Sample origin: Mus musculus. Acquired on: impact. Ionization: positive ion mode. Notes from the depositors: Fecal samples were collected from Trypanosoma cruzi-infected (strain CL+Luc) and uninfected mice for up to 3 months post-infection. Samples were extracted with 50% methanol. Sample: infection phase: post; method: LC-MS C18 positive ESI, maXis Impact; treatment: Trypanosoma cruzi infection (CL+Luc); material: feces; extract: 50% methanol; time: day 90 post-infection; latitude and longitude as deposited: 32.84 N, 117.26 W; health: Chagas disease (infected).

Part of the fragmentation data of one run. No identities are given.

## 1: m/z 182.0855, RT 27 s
```
• 77.0452 — 4
• 91.0598 — 100
• 92.0635 — 7
• 95.0547 — 44
• 103.0598 — 3
• 105.0504 — 11
• 107.0542 — 18
• 109.0693 — 7
• 113.0133 — 12
• 117.0624 — 4
• 118.0700 — 7
• 119.0541 — 70
• 120.0564 — 5
• 123.0073 — 5
• 123.0491 — 56
• 131.0238 — 36
• 132.0243 — 3
• 135.0962 — 6
• 136.0807 — 78
• 137.0835 — 6
• 147.0493 — 8
• 148.0445 — 8
• 149.0342 — 29
• 150.0336 — 3
• 151.0319 — 5
• 172.0506 — 4
```

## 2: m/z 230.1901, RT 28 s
```
• 72.0873 — 3
• 84.0880 — 7
• 86.9990 — 6
• 98.9961 — 5
• 100.0809 — 100
• 105.0075 — 9
• 107.0067 — 4
• 110.0768 — 4
• 112.0554 — 6
• 112.1150 — 4
• 113.0144 — 6
• 114.0962 — 14
• 117.0077 — 10
• 123.0184 — 5
• 131.0238 — 10
• 142.0909 — 6
• 143.1230 — 4
• 144.0199 — 3
• 149.0348 — 4
• 150.0651 — 3
• 159.0161 — 6
• 171.1530 — 6
• 177.0272 — 12
• 184.1118 — 3
• 187.0140 — 13
• 188.1089 — 3
• 189.0085 — 4
• 205.0237 — 19
• 206.0247 — 5
• 207.0213 — 5
• 212.1808 — 7
• 213.1636 — 5
• 228.1476 — 3
• 230.1901 — 18
```

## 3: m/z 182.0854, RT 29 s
```
• 77.0447 — 4
• 91.0597 — 100
• 92.0629 — 3
• 95.0547 — 46
• 105.0505 — 10
• 107.0547 — 21
• 109.0694 — 6
• 113.0130 — 10
• 118.0701 — 7
• 119.0545 — 64
• 120.0584 — 3
• 121.0702 — 3
• 123.0090 — 3
• 123.0492 — 51
• 124.0519 — 3
• 131.0244 — 19
• 132.0259 — 4
• 135.0954 — 4
• 136.0807 — 74
• 137.0843 — 4
• 147.0491 — 6
• 148.0439 — 5
• 149.0334 — 19
• 154.0399 — 3
```

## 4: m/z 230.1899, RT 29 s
```
• 70.0734 — 4
• 84.0883 — 4
• 98.9985 — 8
• 100.0812 — 100
• 101.0847 — 8
• 105.0092 — 6
• 110.0771 — 6
• 112.1160 — 4
• 114.0965 — 14
• 117.0085 — 6
• 123.0183 — 4
• 131.0237 — 8
• 135.0207 — 4
• 142.0925 — 5
• 149.0357 — 4
• 150.1143 — 4
• 159.0191 — 6
• 169.0032 — 4
• 177.0311 — 7
• 187.0135 — 11
• 188.0165 — 4
• 205.0239 — 15
• 207.0181 — 4
• 213.1630 — 3
• 228.1471 — 4
• 230.1901 — 12
```

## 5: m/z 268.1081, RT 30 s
```
• 84.0869 — 4
• 110.0757 — 5
• 136.0666 — 100
• 137.0491 — 5
• 137.0689 — 5
• 137.1122 — 15
• 152.0616 — 5
• 221.1690 — 21
• 266.1890 — 6
```

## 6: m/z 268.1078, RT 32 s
```
• 110.0778 — 3
• 119.0388 — 3
• 136.0665 — 100
• 137.0688 — 6
• 137.1121 — 14
• 150.0611 — 3
• 152.0608 — 5
• 221.1682 — 19
• 266.1884 — 4
```

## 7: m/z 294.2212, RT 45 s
```
• 72.0866 — 7
• 100.0815 — 3
• 107.0546 — 40
• 149.0647 — 9
• 206.1218 — 100
• 207.1244 — 11
• 277.1945 — 8
• 294.2202 — 3
```

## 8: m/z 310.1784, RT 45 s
```
• 84.0865 — 13
• 116.0758 — 9
• 120.0862 — 5
• 121.0316 — 5
• 122.0699 — 6
• 130.0894 — 8
• 136.0798 — 16
• 146.0584 — 5
• 147.0503 — 6
• 150.0613 — 19
• 162.0572 — 13
• 165.0585 — 8
• 165.1092 — 5
• 166.0714 — 8
• 177.1083 — 5
• 179.0849 — 5
• 193.0528 — 5
• 201.9849 — 14
• 210.0171 — 9
• 213.1276 — 24
• 219.1138 — 6
• 219.9951 — 83
• 221.0031 — 5
• 222.1137 — 9
• 238.0062 — 100
• 239.0108 — 11
• 256.0167 — 55
• 267.1745 — 5
• 308.2057 — 7
• 310.1764 — 6
```

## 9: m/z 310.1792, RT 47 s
```
• 70.0730 — 6
• 80.0558 — 6
• 84.0854 — 10
• 98.0644 — 6
• 98.9820 — 6
• 116.0760 — 6
• 121.0812 — 6
• 122.0781 — 7
• 130.0695 — 7
• 130.0906 — 9
• 136.0810 — 22
• 137.1120 — 8
• 138.0597 — 6
• 149.0731 — 7
• 150.0608 — 18
• 151.0439 — 7
• 162.0603 — 12
• 164.0762 — 6
• 165.0564 — 9
• 166.0939 — 6
• 176.0271 — 7
• 178.0529 — 7
• 180.0399 — 6
• 201.9880 — 13
• 202.0838 — 8
• 213.1295 — 28
• 219.9952 — 65
• 238.0062 — 100
• 239.0073 — 12
• 255.0574 — 6
• 256.0169 — 29
• 257.0172 — 6
• 265.1581 — 7
• 294.1844 — 6
• 308.1962 — 6
• 310.1765 — 8
```

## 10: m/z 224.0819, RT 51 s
```
• 84.0899 — 6
• 91.0593 — 7
• 95.0525 — 6
• 103.0588 — 4
• 106.0689 — 5
• 107.0534 — 11
• 108.0558 — 4
• 110.0389 — 8
• 116.0520 — 9
• 117.0608 — 5
• 120.0846 — 4
• 120.9589 — 5
• 130.0721 — 7
• 132.0857 — 18
• 134.0644 — 24
• 135.0355 — 19
• 136.0479 — 5
• 144.0508 — 18
• 153.0454 — 24
• 156.9771 — 10
• 158.9751 — 5
• 161.0500 — 6
• 162.0287 — 5
• 162.0589 — 100
• 163.0604 — 9
• 164.0373 — 10
• 170.9673 — 4
• 174.9895 — 20
• 176.9819 — 4
• 178.0771 — 88
• 179.0597 — 5
• 179.0826 — 4
• 184.9748 — 12
```

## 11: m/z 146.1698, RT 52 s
```
• 72.0873 — 10
• 77.0439 — 3
• 84.0869 — 13
• 84.9663 — 3
• 95.0553 — 5
• 103.0591 — 3
• 105.0498 — 16
• 107.0542 — 100
• 108.0582 — 5
```

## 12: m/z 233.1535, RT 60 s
```
• 74.0657 — 48
• 84.0503 — 18
• 84.0867 — 39
• 86.1018 — 100
• 110.9833 — 12
• 128.0771 — 13
• 129.1018 — 13
• 132.1067 — 26
• 133.0709 — 14
• 156.0730 — 15
• 158.9308 — 13
• 169.9332 — 15
• 176.9402 — 16
• 185.0844 — 18
• 198.9349 — 50
• 203.9423 — 14
• 204.9494 — 14
• 216.9439 — 58
• 230.9352 — 26
```

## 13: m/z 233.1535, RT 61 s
```
• 74.0668 — 55
• 84.0865 — 26
• 84.9657 — 16
• 86.1023 — 100
• 120.0873 — 16
• 132.1067 — 42
• 173.1110 — 15
• 180.9270 — 21
• 185.0875 — 27
• 186.9380 — 18
• 187.1454 — 27
• 198.9318 — 51
• 216.9448 — 95
```

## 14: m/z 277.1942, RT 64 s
```
• 70.0720 — 6
• 84.0870 — 4
• 84.9658 — 5
• 91.0611 — 4
• 107.0541 — 14
• 134.0678 — 4
• 149.0644 — 7
• 152.9556 — 6
• 169.9385 — 4
• 180.9518 — 5
• 185.9295 — 4
• 188.9769 — 4
• 198.9342 — 9
• 206.1204 — 21
• 216.9454 — 13
• 217.9399 — 5
• 232.0873 — 5
• 234.9558 — 100
• 235.1841 — 6
• 235.9546 — 8
• 236.9566 — 8
• 240.0797 — 4
• 252.9638 — 24
```

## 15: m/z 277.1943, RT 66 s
```
• 84.0878 — 4
• 97.9988 — 4
• 98.0637 — 4
• 107.0553 — 9
• 110.0758 — 8
• 116.0746 — 4
• 120.0857 — 6
• 130.0958 — 3
• 134.9442 — 4
• 136.0824 — 4
• 151.1285 — 3
• 169.9361 — 4
• 170.9675 — 4
• 174.0110 — 4
• 183.9201 — 5
• 186.9422 — 4
• 198.9347 — 8
• 201.9288 — 4
• 203.9387 — 4
• 206.1226 — 13
• 213.9301 — 4
• 216.9456 — 15
• 234.9548 — 100
• 235.9560 — 6
• 236.9505 — 5
• 247.0201 — 4
• 252.9644 — 21
• 254.0298 — 5
```

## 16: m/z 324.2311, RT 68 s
```
• 72.0867 — 3
• 84.0872 — 8
• 84.9665 — 4
• 122.0402 — 4
• 132.0857 — 7
• 136.0828 — 4
• 137.0647 — 48
• 138.0663 — 5
• 178.0959 — 4
• 179.0724 — 9
• 190.0555 — 3
• 204.0020 — 4
• 236.1321 — 100
• 237.1315 — 8
• 306.0257 — 6
• 307.2060 — 17
• 308.0202 — 5
• 308.2027 — 3
• 324.2282 — 6
```

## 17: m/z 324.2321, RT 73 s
```
• 72.0862 — 5
• 84.0875 — 3
• 100.0806 — 5
• 132.0860 — 5
• 137.0640 — 58
• 138.0683 — 6
• 178.0929 — 5
• 179.0730 — 6
• 236.1317 — 100
• 237.1357 — 11
• 253.1595 — 4
• 307.2079 — 12
• 324.2323 — 5
```

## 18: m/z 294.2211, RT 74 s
```
• 72.0874 — 6
• 107.0544 — 39
• 108.0583 — 4
• 149.0646 — 10
• 206.1221 — 100
• 207.1243 — 9
• 277.1948 — 11
• 294.2237 — 4
```

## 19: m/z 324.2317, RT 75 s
```
• 72.0871 — 6
• 100.0805 — 6
• 110.0769 — 4
• 112.1169 — 4
• 132.0849 — 4
• 137.0641 — 61
• 138.0679 — 7
• 178.0901 — 5
• 179.0748 — 10
• 236.1321 — 100
• 237.1346 — 9
• 238.1398 — 3
• 253.1608 — 4
• 307.2060 — 15
• 324.2291 — 5
```

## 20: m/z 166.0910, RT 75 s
```
• 77.0435 — 5
• 84.9652 — 100
• 91.0599 — 6
• 93.0763 — 7
• 102.9753 — 17
• 103.0593 — 68
• 104.0634 — 8
• 105.0507 — 11
• 117.0643 — 9
• 120.0859 — 63
• 120.9850 — 5
• 121.0905 — 5
• 124.9779 — 5
• 128.0574 — 13
• 133.9842 — 10
• 134.9514 — 5
• 142.9904 — 24
• 143.9875 — 5
• 145.0558 — 11
• 146.0646 — 12
```

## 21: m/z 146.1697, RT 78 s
```
• 72.0874 — 7
• 77.0460 — 6
• 84.0852 — 15
• 84.9660 — 6
• 95.0545 — 5
• 105.0498 — 20
• 107.0545 — 100
• 112.1179 — 7
• 124.9796 — 5
• 128.0544 — 6
• 129.0547 — 5
• 142.9911 — 11
```

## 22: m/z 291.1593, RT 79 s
```
• 72.0871 — 6
• 84.0858 — 4
• 86.0664 — 5
• 100.0809 — 3
• 107.0543 — 45
• 121.0703 — 3
• 149.0635 — 8
• 203.9965 — 3
• 206.1218 — 100
• 207.1257 — 3
• 222.0101 — 6
• 234.9578 — 4
• 277.1945 — 11
```

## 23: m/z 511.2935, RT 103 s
```
• 98.1007 — 7
• 119.0519 — 6
• 155.1245 — 13
• 169.1373 — 11
• 229.2042 — 11
• 238.1602 — 6
• 251.0742 — 27
• 265.0901 — 37
• 266.0920 — 7
• 322.1497 — 10
• 450.2456 — 6
• 464.2505 — 6
• 475.2881 — 8
• 476.2536 — 9
• 477.2607 — 5
• 493.2834 — 100
• 494.2845 — 44
• 495.2841 — 5
• 511.2933 — 26
```

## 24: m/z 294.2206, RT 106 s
```
• 72.0858 — 6
• 84.0858 — 3
• 100.0819 — 5
• 107.0546 — 47
• 110.0768 — 5
• 127.0997 — 3
• 147.0506 — 6
• 149.0637 — 10
• 204.1076 — 5
• 206.1213 — 100
• 207.1237 — 7
• 215.1221 — 5
• 257.1423 — 8
• 275.1552 — 6
• 277.1661 — 4
• 277.1926 — 8
```

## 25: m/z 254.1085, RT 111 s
```
• 84.9654 — 3
• 174.9906 — 5
• 198.9344 — 12
• 216.9461 — 14
• 230.9354 — 4
• 234.9545 — 100
• 235.9562 — 11
• 236.9532 — 7
```

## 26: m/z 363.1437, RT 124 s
```
• 84.0533 — 6
• 86.0405 — 14
• 110.0756 — 5
• 111.0622 — 6
• 144.0872 — 7
• 150.0610 — 7
• 171.0798 — 4
• 188.0770 — 5
• 205.0985 — 5
• 232.1093 — 10
• 233.0955 — 8
• 260.1048 — 32
• 261.1104 — 7
• 278.1152 — 33
• 304.0963 — 100
• 305.1016 — 16
• 318.1479 — 6
• 323.8759 — 5
• 332.8913 — 4
• 336.9141 — 5
• 337.2075 — 4
• 338.9131 — 9
```

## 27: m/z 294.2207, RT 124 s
```
• 84.0856 — 6
• 84.9655 — 6
• 107.0533 — 44
• 113.0740 — 6
• 120.0863 — 5
• 147.0501 — 20
• 149.0662 — 11
• 204.1058 — 8
• 206.1214 — 100
• 207.1252 — 12
• 218.1227 — 6
• 249.1955 — 5
• 261.1241 — 5
• 277.1687 — 6
• 277.1980 — 9
• 294.2228 — 4
```

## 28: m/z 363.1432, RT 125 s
```
• 86.0417 — 17
• 86.1037 — 3
• 111.0585 — 5
• 113.0733 — 3
• 130.0713 — 4
• 141.0712 — 4
• 145.0773 — 4
• 150.0586 — 7
• 156.0833 — 5
• 176.0736 — 6
• 190.0638 — 4
• 205.1010 — 8
• 260.1072 — 34
• 261.1095 — 5
• 276.0984 — 4
• 278.1185 — 29
• 279.1211 — 4
• 290.9001 — 3
• 304.0953 — 100
• 305.0974 — 11
• 306.1043 — 5
• 310.9196 — 6
• 318.9129 — 4
• 320.9033 — 3
• 329.8989 — 4
• 337.2040 — 8
• 338.9130 — 5
```

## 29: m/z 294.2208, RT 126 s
```
• 70.0709 — 7
• 84.0867 — 5
• 107.0544 — 69
• 108.0563 — 6
• 129.1133 — 6
• 147.0470 — 14
• 149.0643 — 13
• 206.1209 — 100
• 207.1240 — 10
• 209.0419 — 5
• 218.1212 — 10
• 223.0324 — 4
• 261.1263 — 4
• 277.1680 — 8
• 277.1925 — 8
• 294.2207 — 8
```

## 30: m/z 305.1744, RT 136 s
```
• 82.0733 — 5
• 84.0516 — 7
• 84.0859 — 15
• 85.0341 — 5
• 86.1025 — 4
• 100.0812 — 100
• 102.0966 — 6
• 110.0769 — 4
• 110.1013 — 6
• 125.0658 — 13
• 126.0969 — 4
• 132.1077 — 10
• 136.0870 — 4
• 137.0630 — 4
• 137.1116 — 29
• 145.1058 — 7
• 146.0867 — 43
• 158.1216 — 7
• 162.0606 — 7
• 169.1375 — 6
• 215.1405 — 4
• 220.1812 — 5
• 221.1688 — 18
• 227.0997 — 4
• 227.8883 — 4
• 239.0271 — 12
• 248.9483 — 5
• 257.0340 — 9
• 259.1678 — 4
• 263.9076 — 25
• 264.2101 — 20
• 266.1904 — 16
• 269.9320 — 4
• 281.9145 — 4
• 290.1995 — 4
• 303.0126 — 5
```
